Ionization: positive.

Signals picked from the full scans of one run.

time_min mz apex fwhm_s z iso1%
15.64 635.620 2.8e1 10 - -
15.64 544.490 2.1e1 4 - -
15.64 643.584 1.8e1 10 - -
15.64 114.017 1.7e1 2 - -
15.64 467.280 1.5e1 8 - -
15.64 514.533 1.5e1 7 - -
15.64 500.509 1.4e1 6 - -
15.64 740.692 1.0e1 3 - -
15.65 588.549 3.8e1 7 - -
15.65 658.623 3.3e1 5 - -
15.65 480.450 1.5e1 4 - -
15.66 610.619 4.5e1 3 - -
15.66 632.623 2.9e1 3 - -
15.66 563.545 2.5e1 4 - -
15.66 631.594 2.0e1 10 - -
15.66 453.792 1.9e1 5 - -
15.66 102.094 1.1e1 6 - -
15.67 186.982 4.5e1 10 - -
15.67 484.405 2.9e1 7 - -
15.67 547.491 1.4e1 4 - -
15.68 623.630 3.7e1 16 - -
15.68 546.504 2.9e1 9 - -
15.68 600.550 2.9e1 3 - -
15.68 619.610 2.5e1 4 - -
15.68 470.477 2.0e1 7 - -
15.68 518.464 1.7e1 9 - -
15.68 380.332 1.0e1 2 - -
15.69 536.521 4.9e1 37 - -
15.69 551.533 3.3e1 3 - -
15.69 422.315 3.1e1 4 - -
15.69 512.526 3.0e1 6 - -
15.69 525.518 2.5e1 6 - -
15.69 675.673 1.9e1 4 - -
15.69 500.517 1.7e1 3 - -
15.69 577.538 3.9e1 6 - -
15.69 664.671 3.5e1 8 - -
15.69 619.601 3.1e1 7 - -
15.69 567.574 2.7e1 7 - -
15.69 670.622 1.7e1 5 - -
15.69 117.962 1.3e1 7 - -
15.69 717.697 1.2e1 5 - -
15.69 100.960 1.1e1 6 - -
15.70 548.523 4.2e1 11 - -
15.70 510.503 3.7e1 5 - -
15.70 145.962 3.5e1 3 - -
15.70 630.605 3.3e1 6 - -
15.70 649.654 2.4e1 6 - -
15.70 544.478 1.4e1 6 - -
15.71 632.615 4.3e1 3 1 57
15.71 609.624 2.8e1 6 - -
15.71 678.686 2.7e1 7 - -
15.71 661.646 1.8e1 6 - -
15.71 677.680 1.7e1 3 - -
15.71 102.129 1.6e1 5 - -
15.71 408.342 1.6e1 3 - -
15.71 728.705 1.3e1 4 - -
15.71 136.023 1.2e1 4 - -
15.72 542.572 1.9e1 4 - -
15.72 691.688 1.8e1 4 - -
15.72 559.494 1.5e1 6 - -
15.72 715.219 1.2e1 5 - -
15.72 114.013 1.1e1 4 - -
15.73 550.539 5.2e1 15 - -
15.73 526.537 3.6e1 15 - -
15.73 496.496 3.4e1 4 - -
15.73 245.887 2.6e1 8 - -
15.73 577.389 1.8e1 4 - -
15.73 486.277 1.7e1 4 - -
15.73 327.249 1.4e1 3 - -
15.73 217.104 1.3e1 5 - -
15.73 698.655 1.3e1 7 - -
15.73 341.273 1.0e1 10 - -
15.73 102.507 9.5e0 12 - -
15.75 591.558 4.5e1 6 - -
15.75 593.587 3.8e1 7 - -
15.75 656.600 2.3e1 8 - -
15.75 115.965 2.2e1 6 - -
15.75 561.520 2.0e1 5 - -
15.75 103.958 1.8e1 16 - -
15.75 429.420 1.5e1 5 - -
15.75 470.460 1.4e1 5 - -
15.75 486.501 1.0e1 3 - -
15.75 624.642 4.2e1 8 - -
15.75 662.670 3.1e1 4 - -
15.75 651.654 3.0e1 10 - -
15.75 535.506 2.2e1 5 - -
15.75 686.649 2.2e1 5 - -
15.75 665.686 2.0e1 3 - -
15.75 939.596 1.7e1 3 - -
15.75 486.266 1.7e1 5 - -
15.75 140.964 1.6e1 6 - -
15.75 114.018 1.5e1 17 - -
15.75 487.267 1.1e1 3 - -
15.76 614.562 3.7e1 6 - -
15.76 672.638 3.5e1 6 - -
15.76 635.631 3.0e1 8 - -
15.76 704.711 2.4e1 12 - -
15.76 569.580 2.2e1 5 - -
15.77 648.634 4.8e1 4 - -
15.77 582.589 4.5e1 6 - -
